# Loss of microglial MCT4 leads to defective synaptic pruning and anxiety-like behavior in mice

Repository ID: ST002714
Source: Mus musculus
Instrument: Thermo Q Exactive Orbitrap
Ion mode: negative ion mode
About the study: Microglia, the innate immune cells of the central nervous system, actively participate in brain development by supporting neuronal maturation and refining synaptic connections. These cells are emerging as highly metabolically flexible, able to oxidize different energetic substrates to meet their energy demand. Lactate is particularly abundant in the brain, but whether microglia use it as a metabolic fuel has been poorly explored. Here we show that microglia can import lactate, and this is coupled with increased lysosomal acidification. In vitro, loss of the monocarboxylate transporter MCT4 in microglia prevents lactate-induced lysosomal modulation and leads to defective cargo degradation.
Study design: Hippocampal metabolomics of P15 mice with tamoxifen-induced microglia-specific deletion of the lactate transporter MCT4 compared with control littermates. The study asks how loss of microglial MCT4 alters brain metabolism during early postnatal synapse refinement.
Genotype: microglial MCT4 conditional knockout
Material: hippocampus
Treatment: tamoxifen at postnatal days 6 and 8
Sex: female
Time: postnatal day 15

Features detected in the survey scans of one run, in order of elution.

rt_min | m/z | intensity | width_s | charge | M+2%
4.56 | 75.007 | 9.5e4 | 23 | - | -
4.56 | 103.013 | 7.9e4 | 3 | - | -
4.56 | 92.024 | 7.7e4 | 23 | - | -
4.56 | 113.034 | 5.7e4 | 31 | - | -
4.56 | 161.889 | 4.5e3 | 3 | - | -
4.56 | 137.054 | 3.5e3 | 3 | - | -
4.56 | 138.997 | 3.5e3 | 5 | - | -
4.56 | 318.848 | 3.2e3 | 8 | - | -
4.56 | 167.045 | 3.2e3 | 10 | - | -
4.56 | 235.100 | 2.9e3 | 4 | - | -
4.56 | 200.985 | 4.5e3 | 11 | - | -
4.56 | 87.027 | 3.9e3 | 5 | - | -
4.56 | 116.958 | 3.2e3 | 10 | - | -
4.56 | 114.055 | 2.7e3 | 3 | - | -
4.56 | 310.902 | 2.5e3 | 6 | - | -
4.57 | 233.924 | 3.6e3 | 16 | - | -
4.57 | 96.044 | 3.1e3 | 25 | - | -
4.57 | 153.054 | 2.8e3 | 5 | - | -
4.57 | 183.102 | 2.6e3 | 7 | - | -
4.58 | 158.992 | 2.9e3 | 6 | - | -
4.58 | 159.040 | 2.4e3 | 8 | - | -
4.59 | 154.050 | 2.9e3 | 6 | - | -
4.60 | 75.007 | 9.4e4 | 5 | - | -
4.60 | 161.889 | 4.8e3 | 4 | - | -
4.60 | 337.796 | 3.6e3 | 9 | - | -
4.60 | 313.931 | 3.2e3 | 17 | - | -
4.60 | 141.021 | 2.7e3 | 6 | - | -
4.60 | 149.034 | 2.7e3 | 16 | - | -
4.60 | 123.007 | 2.6e3 | 11 | - | -
4.60 | 167.070 | 2.5e3 | 6 | - | -
4.61 | 103.013 | 8.3e4 | 6 | - | -
4.61 | 129.017 | 4.3e3 | 4 | - | -
4.61 | 136.039 | 3.8e3 | 11 | - | -
4.61 | 160.888 | 3.8e3 | 5 | - | -
4.61 | 171.066 | 3.4e3 | 11 | - | -
4.61 | 257.924 | 2.7e3 | 7 | - | -
4.62 | 115.002 | 4.1e3 | 3 | - | -
4.62 | 187.009 | 2.4e3 | 4 | - | -
4.63 | 130.956 | 2.7e3 | 11 | - | -
4.64 | 106.013 | 2.4e3 | 8 | - | -
4.65 | 139.014 | 3.1e3 | 7 | - | -
4.65 | 274.906 | 3.0e3 | 7 | - | -
4.65 | 169.122 | 3.0e3 | 4 | - | -
4.65 | 100.990 | 2.6e3 | 5 | - | -
4.66 | 135.030 | 8.6e3 | 12 | - | -
4.66 | 354.852 | 2.8e3 | 3 | - | -
4.68 | 162.888 | 4.5e3 | 3 | - | -
4.69 | 103.013 | 7.5e4 | 3 | - | -
4.69 | 115.002 | 4.8e3 | 6 | - | -
4.69 | 161.889 | 3.9e3 | 7 | - | -
4.69 | 252.103 | 3.3e3 | 9 | - | -
4.69 | 162.018 | 3.3e3 | 16 | - | -
4.69 | 175.945 | 2.6e3 | 4 | - | -
4.69 | 158.943 | 2.5e3 | 5 | - | -
4.70 | 317.922 | 3.4e3 | 8 | - | -
4.70 | 220.913 | 3.0e3 | 10 | - | -
4.70 | 129.017 | 2.9e3 | 8 | - | -
4.70 | 123.030 | 2.8e3 | 12 | - | -
4.70 | 96.027 | 2.5e3 | 6 | - | -
4.72 | 83.000 | 4.5e3 | 29 | - | -
4.72 | 194.988 | 2.7e3 | 17 | - | -
4.72 | 147.030 | 2.6e3 | 7 | - | -
4.74 | 98.971 | 5.7e4 | 6 | - | -
4.74 | 92.973 | 2.6e3 | 9 | - | -
4.74 | 83.026 | 4.4e3 | 5 | - | -
4.74 | 192.077 | 3.8e3 | 15 | - | -
4.74 | 147.048 | 3.3e3 | 14 | - | -
4.74 | 171.066 | 3.2e3 | 4 | - | -
4.74 | 125.071 | 2.8e3 | 14 | - | -
4.74 | 246.981 | 2.5e3 | 3 | - | -
4.75 | 241.217 | 3.1e3 | 13 | - | -
4.75 | 168.077 | 3.1e3 | 7 | - | -
4.75 | 198.953 | 2.9e3 | 10 | - | -
4.75 | 130.058 | 2.8e3 | 6 | - | -
4.75 | 318.848 | 2.7e3 | 7 | - | -
4.76 | 134.895 | 2.4e3 | 9 | - | -
4.77 | 314.928 | 3.5e3 | 8 | - | -
4.78 | 91.029 | 7.8e4 | 7 | - | -
4.78 | 94.976 | 1.3e4 | 8 | - | -
4.78 | 159.040 | 2.9e3 | 12 | - | -
4.78 | 142.978 | 2.6e3 | 11 | - | -
4.78 | 102.063 | 2.5e3 | 5 | - | -
4.79 | 95.983 | 3.9e3 | 26 | - | -
4.79 | 317.922 | 2.5e3 | 3 | - | -
4.79 | 123.044 | 3.0e3 | 3 | - | -
4.79 | 153.054 | 2.6e3 | 14 | - | -
4.81 | 114.055 | 3.6e3 | 15 | - | -
4.82 | 91.029 | 7.5e4 | 3 | - | -
4.83 | 103.013 | 8.1e4 | 13 | - | -
4.83 | 96.959 | 7.2e4 | 12 | - | -
4.83 | 175.043 | 4.0e3 | 4 | - | -
4.83 | 167.019 | 3.0e3 | 4 | - | -
4.83 | 200.910 | 2.9e3 | 6 | - | -
4.83 | 272.860 | 2.7e3 | 4 | - | -
4.83 | 139.075 | 2.6e3 | 6 | - | -
4.83 | 96.027 | 2.5e3 | 3 | - | -
4.83 | 184.874 | 2.4e3 | 4 | - | -
4.84 | 85.003 | 5.2e4 | 40 | - | -
4.84 | 116.933 | 5.2e3 | 8 | - | -
4.84 | 314.928 | 3.0e3 | 8 | - | -
4.84 | 75.018 | 2.9e3 | 9 | - | -
4.84 | 140.070 | 2.9e3 | 6 | - | -
4.85 | 115.002 | 4.6e3 | 7 | - | -
4.85 | 275.879 | 3.1e3 | 9 | - | -
4.85 | 256.854 | 3.1e3 | 5 | - | -
4.85 | 167.982 | 3.1e3 | 7 | - | -
4.85 | 233.924 | 2.8e3 | 4 | - | -
4.85 | 223.019 | 2.5e3 | 10 | - | -
4.86 | 167.070 | 2.6e3 | 12 | - | -
4.86 | 149.034 | 2.6e3 | 5 | - | -
4.87 | 154.050 | 2.7e3 | 6 | - | -
4.87 | 299.098 | 2.6e3 | 8 | - | -
4.87 | 100.990 | 2.4e3 | 5 | - | -
4.88 | 138.997 | 3.0e3 | 5 | - | -
4.88 | 256.957 | 2.9e3 | 6 | - | -
4.88 | 212.916 | 2.6e3 | 8 | - | -
4.89 | 99.005 | 7.3e4 | 3 | - | -
4.89 | 139.014 | 3.2e3 | 12 | - | -
4.89 | 313.931 | 3.2e3 | 7 | - | -
4.89 | 162.099 | 2.9e3 | 11 | - | -
4.89 | 189.077 | 2.9e3 | 16 | - | -
4.91 | 157.068 | 2.6e3 | 4 | - | -
4.91 | 115.002 | 4.0e3 | 3 | - | -
4.91 | 276.942 | 2.5e3 | 4 | - | -
4.92 | 142.978 | 3.1e3 | 6 | - | -
4.92 | 220.913 | 2.6e3 | 6 | - | -
4.93 | 85.003 | 5.1e4 | 5 | - | -
4.93 | 76.957 | 3.3e3 | 9 | - | -
4.93 | 200.892 | 3.1e3 | 5 | - | -
4.93 | 341.108 | 2.9e3 | 8 | - | -
4.93 | 136.935 | 2.8e3 | 9 | - | -
4.93 | 158.943 | 2.6e3 | 8 | - | -
4.94 | 167.056 | 2.7e3 | 3 | - | -
4.95 | 191.056 | 2.8e3 | 4 | - | -
